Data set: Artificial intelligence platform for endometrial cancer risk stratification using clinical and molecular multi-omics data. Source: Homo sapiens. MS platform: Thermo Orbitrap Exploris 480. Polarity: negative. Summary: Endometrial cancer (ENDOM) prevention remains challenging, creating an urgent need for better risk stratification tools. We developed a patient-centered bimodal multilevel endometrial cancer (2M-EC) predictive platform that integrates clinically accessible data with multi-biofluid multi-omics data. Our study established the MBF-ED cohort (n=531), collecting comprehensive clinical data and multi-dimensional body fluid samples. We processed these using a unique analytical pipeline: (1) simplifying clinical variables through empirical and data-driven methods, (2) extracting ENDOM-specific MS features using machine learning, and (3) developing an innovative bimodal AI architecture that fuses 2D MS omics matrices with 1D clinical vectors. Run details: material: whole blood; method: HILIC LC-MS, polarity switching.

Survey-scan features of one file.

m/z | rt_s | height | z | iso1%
506.265 | 231 | 3.1e6 | 1 | 28
307.191 | 233 | 1.7e6 | 1 | 18
446.291 | 233 | 1.4e6 | - | -
524.335 | 233 | 1.3e6 | 1 | 32
343.249 | 233 | 7.2e5 | - | -
471.224 | 233 | 5.9e5 | - | -
491.322 | 233 | 5.7e5 | - | -
357.109 | 233 | 5.3e5 | - | -
605.442 | 233 | 4.9e5 | - | -
511.303 | 233 | 4.8e5 | 1 | 35
275.104 | 233 | 4.4e6 | 1 | 15
216.981 | 233 | 3.0e6 | 1 | 7
210.088 | 233 | 2.0e6 | - | -
92.928 | 233 | 1.8e6 | - | -
298.070 | 233 | 1.6e6 | - | -
94.925 | 233 | 1.3e6 | - | -
204.030 | 233 | 1.1e6 | - | -
230.997 | 233 | 1.0e6 | - | -
188.056 | 233 | 8.2e5 | - | -
252.088 | 233 | 7.7e5 | - | -
281.176 | 233 | 7.4e5 | - | -
595.385 | 233 | 6.6e5 | 1 | 47
166.099 | 233 | 6.5e5 | - | -
597.236 | 233 | 6.5e5 | 1 | 45
244.083 | 233 | 6.4e5 | - | -
297.207 | 233 | 6.3e5 | - | -
341.233 | 233 | 6.1e5 | - | -
300.067 | 233 | 6.0e5 | - | -
327.218 | 233 | 5.5e5 | - | -
251.104 | 233 | 5.2e5 | - | -
312.226 | 233 | 5.1e5 | - | -
114.020 | 233 | 4.8e5 | - | -
141.017 | 234 | 4.1e6 | 1 | 5
88.040 | 234 | 1.3e6 | - | -
598.373 | 234 | 1.1e6 | 1 | 38
263.202 | 234 | 7.7e5 | - | -
170.057 | 234 | 6.3e5 | - | -
525.035 | 234 | 5.8e5 | - | -
208.028 | 235 | 6.3e5 | - | -
295.191 | 236 | 1.0e6 | - | -
369.265 | 236 | 7.7e5 | - | -
816.575 | 236 | 5.7e5 | - | -
319.264 | 236 | 5.7e5 | - | -
90.028 | 237 | 5.8e6 | - | -
496.304 | 237 | 3.9e6 | 1 | 29
570.341 | 237 | 2.9e6 | 1 | 30
187.007 | 237 | 2.7e6 | - | -
172.991 | 237 | 2.6e6 | - | -
271.228 | 237 | 7.8e5 | - | -
305.176 | 237 | 7.6e5 | - | -
155.046 | 237 | 6.6e5 | - | -
126.905 | 237 | 6.5e5 | - | -
141.092 | 237 | 6.5e5 | - | -
181.062 | 237 | 6.2e5 | - | -
87.045 | 237 | 6.2e5 | - | -
205.073 | 237 | 5.9e5 | - | -
186.114 | 237 | 4.8e5 | - | -
243.135 | 237 | 3.1e6 | - | -
241.119 | 237 | 3.1e6 | 1 | 15
171.027 | 237 | 1.1e6 | - | -
546.297 | 239 | 8.6e5 | - | -
196.073 | 239 | 1.4e6 | - | -
182.057 | 239 | 1.0e6 | - | -
152.083 | 239 | 6.8e5 | - | -
584.357 | 241 | 3.9e6 | 1 | 33
600.352 | 241 | 3.1e6 | 1 | 33
253.135 | 241 | 1.4e6 | - | -
195.052 | 241 | 1.3e6 | - | -
612.388 | 241 | 1.1e6 | - | -
100.934 | 241 | 6.6e5 | - | -
495.296 | 241 | 4.0e6 | - | -
283.082 | 241 | 2.5e6 | - | -
194.046 | 241 | 2.1e6 | - | -
99.926 | 241 | 2.0e6 | - | -
298.990 | 241 | 1.3e6 | - | -
222.077 | 241 | 1.3e6 | - | -
608.356 | 241 | 1.0e6 | - | -
164.072 | 241 | 6.2e5 | - | -
71.014 | 242 | 6.2e6 | - | -
243.968 | 242 | 6.1e6 | - | -
543.390 | 242 | 6.0e5 | - | -
263.059 | 243 | 5.8e6 | 1 | 15
255.114 | 243 | 1.0e6 | - | -
117.019 | 243 | 6.7e5 | - | -
71.014 | 244 | 8.6e6 | - | -
111.020 | 244 | 1.3e6 | - | -
193.816 | 244 | 8.5e5 | - | -
72.993 | 244 | 7.9e5 | - | -
160.842 | 244 | 7.4e5 | - | -
119.035 | 245 | 3.4e6 | - | -
145.062 | 245 | 2.6e6 | - | -
222.011 | 245 | 2.6e6 | - | -
201.802 | 245 | 1.9e6 | - | -
255.822 | 245 | 1.1e6 | - | -
116.072 | 245 | 1.0e6 | - | -
191.038 | 245 | 9.8e5 | - | -
266.020 | 245 | 6.9e5 | - | -
610.371 | 245 | 6.5e5 | - | -
217.012 | 245 | 3.5e6 | - | -
321.063 | 245 | 9.3e5 | - | -
187.048 | 245 | 7.2e5 | - | -
244.969 | 245 | 5.3e5 | - | -
89.012 | 246 | 3.2e6 | - | -
189.046 | 246 | 9.3e5 | - | -
89.037 | 247 | 2.9e6 | - | -
487.342 | 247 | 7.6e5 | - | -
89.029 | 247 | 8.1e6 | - | -
89.032 | 247 | 3.1e6 | - | -
526.248 | 247 | 1.4e6 | - | -
295.038 | 247 | 1.3e6 | - | -
146.983 | 247 | 8.6e5 | - | -
148.991 | 248 | 1.3e6 | - | -
115.021 | 248 | 1.1e6 | - | -
293.044 | 248 | 7.5e5 | - | -
462.177 | 248 | 7.2e5 | - | -
453.323 | 248 | 6.0e5 | - | -
130.051 | 249 | 1.1e6 | - | -
293.176 | 249 | 8.1e5 | - | -
554.346 | 249 | 1.0e6 | - | -
112.986 | 249 | 7.3e5 | - | -
591.463 | 249 | 5.2e5 | - | -
515.287 | 250 | 7.9e5 | - | -
615.102 | 250 | 1.5e6 | 1 | 38
171.027 | 250 | 1.3e6 | - | -
262.620 | 250 | 1.2e6 | - | -
283.192 | 250 | 6.7e5 | - | -
112.052 | 251 | 9.0e5 | - | -
485.327 | 251 | 8.4e5 | 1 | 28
307.048 | 252 | 1.3e6 | - | -
583.256 | 252 | 1.2e6 | - | -
686.331 | 252 | 1.1e6 | - | -
637.084 | 252 | 8.4e5 | - | -
323.187 | 252 | 6.2e5 | - | -
662.331 | 252 | 1.2e6 | 1 | 44
255.114 | 252 | 8.6e5 | - | -
129.019 | 253 | 1.2e6 | - | -
174.017 | 253 | 6.2e5 | - | -
273.124 | 253 | 5.1e5 | - | -
75.009 | 254 | 2.2e6 | - | -
640.345 | 254 | 6.9e5 | 1 | 36
642.362 | 254 | 5.0e5 | 1 | 43
91.029 | 254 | 4.4e6 | - | -
223.082 | 254 | 7.6e5 | - | -
371.230 | 254 | 5.6e5 | - | -
287.058 | 254 | 5.1e5 | - | -
481.245 | 255 | 1.2e6 | 1 | 33
132.900 | 255 | 6.2e5 | - | -
115.021 | 255 | 6.1e5 | - | -
263.628 | 256 | 6.9e6 | 2 | 30
528.264 | 256 | 5.0e6 | 1 | 28
201.058 | 256 | 4.5e6 | 1 | 10
638.331 | 256 | 1.8e6 | 1 | 32
215.054 | 256 | 1.5e6 | - | -
200.061 | 256 | 1.1e6 | - | -
550.245 | 256 | 1.0e6 | 1 | 33
249.186 | 256 | 1.0e6 | - | -
269.055 | 256 | 7.4e5 | - | -
566.219 | 256 | 4.7e5 | - | -
614.331 | 256 | 6.4e5 | 1 | 39
316.188 | 256 | 5.4e5 | - | -
75.009 | 257 | 2.5e6 | - | -
129.019 | 257 | 1.4e6 | - | -
171.103 | 257 | 6.0e5 | - | -
253.217 | 257 | 5.3e5 | - | -
89.021 | 258 | 2.9e6 | - | -
201.124 | 258 | 1.0e6 | - | -
317.114 | 258 | 7.1e5 | - | -
194.046 | 258 | 6.3e5 | - | -
99.009 | 258 | 5.9e5 | - | -
149.046 | 259 | 1.2e6 | - | -
525.034 | 259 | 1.1e6 | 1 | 37
312.127 | 259 | 1.1e6 | 1 | 22
153.031 | 260 | 2.6e6 | 1 | 5
91.029 | 260 | 2.4e6 | - | -
249.079 | 260 | 1.6e6 | - | -
263.059 | 260 | 1.1e6 | - | -
280.993 | 260 | 8.3e5 | - | -
301.021 | 260 | 6.9e5 | - | -
121.030 | 260 | 6.9e5 | - | -
171.078 | 260 | 5.7e5 | - | -
231.027 | 260 | 1.3e6 | 1 | 12
328.040 | 260 | 8.2e5 | 1 | 13
282.991 | 260 | 7.3e5 | - | -
188.021 | 260 | 7.1e5 | - | -
183.041 | 260 | 5.3e5 | - | -
401.241 | 261 | 9.2e5 | 1 | 21
209.013 | 261 | 5.3e5 | - | -
73.030 | 262 | 2.7e6 | - | -
257.176 | 262 | 2.5e6 | 1 | 17
101.061 | 262 | 7.3e5 | - | -
255.160 | 263 | 1.7e6 | 1 | 18
581.241 | 263 | 1.6e6 | 1 | 42
321.171 | 263 | 1.2e6 | 1 | 25
476.183 | 263 | 9.8e5 | 1 | 32
432.193 | 263 | 7.0e5 | 1 | 32
643.289 | 263 | 6.5e5 | 1 | 34
231.135 | 263 | 5.5e5 | - | -
151.061 | 264 | 1.7e6 | - | -
629.118 | 264 | 7.0e5 | 1 | 30
227.104 | 264 | 5.0e5 | - | -
619.289 | 264 | 8.9e6 | 1 | 33
136.892 | 264 | 2.7e6 | - | -
314.056 | 264 | 7.3e5 | 2 | 26
599.321 | 265 | 1.4e6 | 1 | 28
435.253 | 265 | 5.2e5 | - | -
141.017 | 266 | 3.6e6 | - | -
481.236 | 266 | 7.1e5 | 1 | 29
229.012 | 266 | 4.9e5 | - | -
597.304 | 267 | 1.6e6 | 1 | 34
595.289 | 268 | 4.6e6 | 1 | 30
457.236 | 268 | 1.5e6 | 1 | 27
611.380 | 268 | 8.8e5 | 1 | 47
217.053 | 269 | 1.0e6 | 1 | 14
443.281 | 269 | 8.6e5 | 1 | 33
409.236 | 269 | 5.7e5 | - | -
197.808 | 270 | 8.4e5 | - | -
195.811 | 270 | 5.7e5 | - | -
231.135 | 270 | 5.9e5 | - | -
119.035 | 271 | 5.0e6 | 1 | 5
433.236 | 272 | 2.1e6 | 1 | 22
116.035 | 272 | 7.8e6 | 1 | 5
525.271 | 272 | 7.7e5 | 1 | 32
183.016 | 273 | 8.6e6 | 1 | 5
141.017 | 273 | 4.6e6 | - | -
87.045 | 273 | 1.6e6 | - | -
165.005 | 273 | 1.2e6 | - | -
280.236 | 273 | 8.6e5 | 1 | 17
197.808 | 273 | 7.9e5 | - | -
195.811 | 273 | 5.5e5 | - | -
140.010 | 274 | 4.9e5 | - | -
351.133 | 275 | 1.9e6 | 1 | 17
276.085 | 275 | 1.3e6 | 1 | 11
222.030 | 275 | 9.1e5 | - | -
385.162 | 275 | 7.7e5 | - | -
169.062 | 275 | 7.7e5 | - | -
246.075 | 276 | 2.0e6 | - | -
89.021 | 276 | 1.1e6 | - | -
142.051 | 276 | 1.1e6 | - | -
344.135 | 276 | 6.5e5 | - | -
130.051 | 276 | 7.4e6 | 1 | 5
88.040 | 276 | 4.2e6 | - | -
327.181 | 276 | 2.7e6 | - | -
87.045 | 276 | 2.0e6 | 1 | 6
511.292 | 276 | 1.7e6 | 1 | 33
230.067 | 276 | 1.2e6 | - | -
131.035 | 276 | 7.0e5 | - | -
116.051 | 277 | 4.5e6 | - | -
243.062 | 277 | 3.0e6 | 1 | 11
283.078 | 277 | 8.0e5 | - | -
345.192 | 277 | 6.6e5 | 1 | 18
199.058 | 277 | 4.9e5 | - | -
309.086 | 277 | 4.8e5 | - | -
390.143 | 278 | 1.8e6 | 1 | 21
72.009 | 278 | 1.1e6 | - | -
186.056 | 278 | 6.5e5 | - | -
406.117 | 278 | 6.1e5 | - | -
451.137 | 278 | 5.4e5 | - | -
165.069 | 278 | 5.1e5 | - | -
445.129 | 278 | 2.2e6 | 1 | 25
116.929 | 278 | 1.5e6 | - | -
221.104 | 278 | 1.3e6 | - | -
283.130 | 278 | 1.2e6 | 1 | 20
241.039 | 278 | 1.2e6 | - | -
204.080 | 278 | 1.2e6 | - | -
629.225 | 278 | 1.1e6 | 1 | 35
277.015 | 278 | 9.5e5 | 1 | 14
408.132 | 278 | 9.2e5 | - | -
552.246 | 278 | 8.0e5 | 1 | 35
655.226 | 278 | 7.1e5 | 1 | 34
503.087 | 278 | 7.0e5 | 1 | 31
100.934 | 278 | 6.4e5 | - | -
194.094 | 278 | 6.3e5 | - | -
115.921 | 278 | 6.0e5 | - | -
300.084 | 278 | 5.3e5 | - | -
241.008 | 278 | 5.0e5 | - | -
671.200 | 278 | 4.8e5 | 1 | 33
429.154 | 279 | 5.0e6 | 1 | 26
261.041 | 279 | 3.9e6 | 1 | 10
142.066 | 279 | 1.4e6 | - | -
159.093 | 279 | 1.1e6 | 1 | 15
138.023 | 279 | 9.2e5 | - | -
424.173 | 279 | 9.1e5 | 1 | 29
217.108 | 279 | 6.3e5 | - | -
141.017 | 280 | 4.3e6 | - | -
288.060 | 280 | 2.6e6 | 1 | 10
225.065 | 280 | 2.2e6 | 1 | 11
285.086 | 280 | 1.6e6 | 1 | 15
87.020 | 280 | 1.5e6 | - | -
315.096 | 280 | 9.1e5 | - | -
116.072 | 280 | 8.4e5 | - | -
156.053 | 280 | 7.6e5 | - | -
383.146 | 280 | 6.9e5 | - | -
467.110 | 280 | 6.7e5 | - | -
487.113 | 280 | 6.1e5 | 1 | 37
367.105 | 280 | 3.7e6 | 1 | 14
102.020 | 280 | 1.7e6 | - | -
190.051 | 280 | 1.2e6 | 1 | 14
277.074 | 281 | 1.5e6 | 1 | 17
366.109 | 281 | 9.5e5 | - | -
144.046 | 281 | 6.5e5 | - | -
183.139 | 282 | 7.6e5 | - | -
146.061 | 282 | 6.1e5 | - | -
187.109 | 282 | 2.6e6 | 1 | 12
356.159 | 282 | 1.3e6 | - | -
269.088 | 282 | 6.2e5 | - | -
317.148 | 282 | 6.2e5 | 1 | 22
345.165 | 282 | 5.5e5 | 2 | 34
80.917 | 282 | 5.2e5 | - | -
327.218 | 282 | 4.9e5 | - | -
131.084 | 283 | 9.8e5 | - | -
328.151 | 283 | 8.7e5 | 1 | 22
242.101 | 283 | 8.3e5 | - | -
269.050 | 283 | 6.4e5 | - | -
297.244 | 283 | 5.4e5 | 1 | 26
221.012 | 284 | 6.7e6 | - | -
146.046 | 284 | 1.7e6 | 1 | 10
253.145 | 284 | 1.3e6 | 1 | 16
343.995 | 284 | 5.3e5 | - | -
226.083 | 284 | 5.2e5 | - | -
184.073 | 284 | 6.5e6 | 1 | 8
157.062 | 284 | 4.5e6 | 1 | 7
212.090 | 284 | 3.8e6 | 1 | 10
283.164 | 284 | 3.3e6 | 1 | 14
258.075 | 284 | 2.8e6 | 1 | 11
179.056 | 284 | 2.6e6 | 1 | 6
113.072 | 284 | 2.3e6 | 1 | 7
222.098 | 284 | 2.0e6 | 1 | 11
113.024 | 284 | 9.6e5 | - | -
188.046 | 284 | 8.1e5 | - | -
228.064 | 284 | 7.5e5 | - | -
273.171 | 284 | 6.1e5 | - | -
539.250 | 285 | 6.7e6 | 1 | 29
217.119 | 285 | 4.4e6 | 1 | 12
74.025 | 285 | 2.3e6 | - | -
243.160 | 285 | 1.5e6 | 1 | 17
631.241 | 285 | 1.2e6 | 1 | 35
299.138 | 285 | 9.6e5 | - | -
75.009 | 286 | 5.2e6 | - | -
173.026 | 286 | 5.3e5 | - | -
92.928 | 287 | 1.4e6 | - | -
541.266 | 287 | 9.0e5 | 1 | 35
94.925 | 287 | 8.7e5 | - | -
480.310 | 287 | 7.7e5 | 1 | 24
112.040 | 287 | 7.1e5 | - | -
593.479 | 287 | 5.2e5 | 1 | 39
220.029 | 287 | 4.8e5 | - | -
125.036 | 288 | 2.5e6 | 1 | 6
98.025 | 288 | 1.0e6 | - | -
160.062 | 288 | 5.2e6 | - | -
126.905 | 288 | 6.9e5 | - | -
158.082 | 288 | 6.1e5 | - | -
141.017 | 289 | 5.4e6 | - | -
251.129 | 289 | 1.2e6 | 1 | 15
307.084 | 289 | 5.0e5 | 1 | 27
134.895 | 290 | 6.5e6 | - | -
136.892 | 290 | 2.1e6 | - | -
195.811 | 290 | 1.4e6 | - | -
199.805 | 290 | 9.2e5 | - | -
135.895 | 290 | 8.1e5 | - | -
197.808 | 290 | 1.8e6 | - | -
126.020 | 290 | 1.2e6 | - | -
85.029 | 290 | 5.9e5 | - | -
187.007 | 290 | 5.6e5 | - | -
413.204 | 290 | 4.9e5 | - | -
181.037 | 291 | 7.5e5 | - | -
82.030 | 291 | 6.7e5 | - | -
103.040 | 292 | 5.9e6 | - | -
119.035 | 292 | 5.8e6 | 1 | 5
75.009 | 292 | 3.2e6 | - | -
102.020 | 292 | 2.5e6 | - | -
813.069 | 293 | 1.2e6 | 1 | 29
216.051 | 293 | 1.2e6 | - | -
128.072 | 294 | 6.0e6 | - | -
592.074 | 294 | 4.3e6 | 1 | 19
126.020 | 294 | 1.7e6 | 1 | 5
624.022 | 294 | 9.3e5 | 1 | 22
797.095 | 294 | 8.3e5 | - | -
82.030 | 294 | 7.5e5 | - | -
829.043 | 294 | 6.1e5 | 1 | 37
96.020 | 294 | 5.1e6 | 1 | 3
608.048 | 294 | 3.9e6 | 1 | 21
403.027 | 294 | 3.6e6 | 1 | 11
305.039 | 294 | 2.0e6 | - | -
183.029 | 294 | 1.9e6 | 1 | 4
322.065 | 294 | 1.3e6 | 1 | 10
221.012 | 294 | 1.3e6 | - | -
181.000 | 294 | 9.5e5 | - | -
111.031 | 294 | 8.0e5 | - | -
112.015 | 294 | 7.2e5 | - | -
166.002 | 294 | 7.0e5 | - | -
327.652 | 294 | 5.3e5 | 2 | 58
122.000 | 295 | 4.0e6 | 1 | 6
519.317 | 295 | 6.9e5 | 1 | 28
244.063 | 296 | 6.1e5 | - | -
443.156 | 296 | 1.6e6 | 1 | 21
283.164 | 296 | 7.5e5 | 1 | 12
84.009 | 296 | 6.5e5 | - | -
334.095 | 296 | 5.6e5 | - | -
89.028 | 297 | 5.8e5 | - | -
445.012 | 297 | 4.7e5 | - | -
